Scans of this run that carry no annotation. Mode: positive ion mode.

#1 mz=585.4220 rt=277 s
> 160.0669 <4>
> 172.0718 <7>
> 187.0908 <3>
> 198.0937 <3>
> 216.0954 <4>
> 286.1726 <4>
> 288.1946 <54>
> 289.1915 <6>
> 296.1958 <11>
> 297.2037 <9>
> 298.2166 <100>
> 299.2178 <17>
> 300.1975 <17>
> 413.6870 <4>

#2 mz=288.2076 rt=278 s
> 146.0595 <8>
> 147.0682 <9>
> 158.0601 <14>
> 159.0686 <100>
> 160.0698 <15>
> 162.0552 <29>
> 172.0753 <31>
> 173.0794 <7>
> 175.0630 <54>
> 176.0665 <14>
> 186.0882 <37>
> 188.0708 <20>
> 214.1211 <7>
> 286.1848 <17>

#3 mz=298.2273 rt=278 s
> 158.0575 <5>
> 159.0672 <100>
> 160.0704 <19>
> 172.0745 <88>
> 173.0825 <15>
> 183.0684 <6>
> 184.0711 <10>
> 185.0839 <5>
> 186.0892 <8>
> 196.0749 <4>
> 199.0986 <6>
> 210.0923 <5>
> 214.1227 <5>
> 296.2023 <24>

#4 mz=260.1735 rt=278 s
> 146.0613 <20>
> 147.0665 <13>
> 148.0632 <5>
> 159.0690 <6>
> 162.0526 <8>
> 175.0605 <100>
> 176.0667 <17>
> 177.0753 <4>
> 186.0554 <17>
> 188.0694 <21>
> 189.0752 <8>
> 200.1120 <5>
> 204.1136 <4>
> 258.1507 <16>

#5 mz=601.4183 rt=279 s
> 170.0936 <3>
> 172.0750 <4>
> 177.0718 <3>
> 189.0752 <3>
> 202.1078 <3>
> 216.0955 <3>
> 288.1974 <49>
> 289.1995 <10>
> 296.1978 <6>
> 312.1952 <6>
> 314.2093 <100>
> 315.2090 <17>
> 338.1964 <3>
> 385.4194 <3>

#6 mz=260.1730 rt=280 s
> 146.0616 <29>
> 159.0614 <9>
> 162.0524 <28>
> 172.0860 <8>
> 175.0616 <100>
> 176.0696 <20>
> 186.0551 <45>
> 187.0519 <9>
> 188.0678 <27>
> 189.0826 <8>
> 201.2098 <10>
> 203.0857 <15>
> 204.1043 <8>
> 244.1622 <9>

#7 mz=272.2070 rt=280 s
> 101.0105 <9>
> 147.0666 <28>
> 159.0691 <100>
> 160.0630 <15>
> 170.0685 <8>
> 172.0758 <23>
> 173.0825 <9>
> 175.0606 <67>
> 184.0720 <39>
> 185.0812 <24>
> 186.0578 <17>
> 188.0684 <10>
> 202.0787 <10>
> 270.1854 <57>

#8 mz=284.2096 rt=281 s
> 146.0579 <14>
> 147.0671 <5>
> 159.0683 <18>
> 172.0771 <7>
> 174.0569 <8>
> 175.0624 <44>
> 176.0734 <5>
> 183.0737 <4>
> 184.0754 <16>
> 186.0545 <100>
> 188.0700 <14>
> 200.0726 <6>
> 201.0756 <7>
> 202.0846 <8>

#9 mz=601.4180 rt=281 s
> 184.0631 <5>
> 210.0940 <5>
> 231.1340 <5>
> 269.1421 <6>
> 285.1960 <7>
> 287.1883 <5>
> 288.1931 <49>
> 289.2036 <12>
> 290.2017 <5>
> 298.2154 <6>
> 312.1951 <10>
> 314.2109 <100>
> 315.2123 <27>
> 327.0943 <5>

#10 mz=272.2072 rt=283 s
> 144.0423 <12>
> 156.1754 <11>
> 159.0687 <71>
> 167.0728 <11>
> 168.0794 <25>
> 172.0762 <42>
> 173.0798 <32>
> 175.0594 <20>
> 184.0741 <50>
> 185.0835 <51>
> 186.0578 <23>
> 187.0600 <11>
> 188.0657 <11>
> 270.1885 <100>

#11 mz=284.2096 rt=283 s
> 146.0588 <23>
> 159.0670 <9>
> 175.0632 <34>
> 176.0689 <5>
> 184.0747 <8>
> 185.0845 <7>
> 186.0557 <100>
> 187.0609 <5>
> 188.0705 <24>
> 189.0781 <5>
> 199.0893 <5>
> 200.0696 <11>
> 201.0770 <6>
> 202.0855 <9>

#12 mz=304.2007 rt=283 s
> 158.0689 <9>
> 159.0674 <49>
> 160.0706 <17>
> 172.0726 <12>
> 175.0620 <43>
> 186.0940 <14>
> 187.0820 <9>
> 200.0794 <10>
> 200.9748 <9>
> 202.0863 <21>
> 215.1033 <9>
> 272.1623 <13>
> 284.2926 <11>
> 302.2101 <100>

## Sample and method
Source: Pseudomonas aeruginosa
Mass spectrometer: microTOF LC
Study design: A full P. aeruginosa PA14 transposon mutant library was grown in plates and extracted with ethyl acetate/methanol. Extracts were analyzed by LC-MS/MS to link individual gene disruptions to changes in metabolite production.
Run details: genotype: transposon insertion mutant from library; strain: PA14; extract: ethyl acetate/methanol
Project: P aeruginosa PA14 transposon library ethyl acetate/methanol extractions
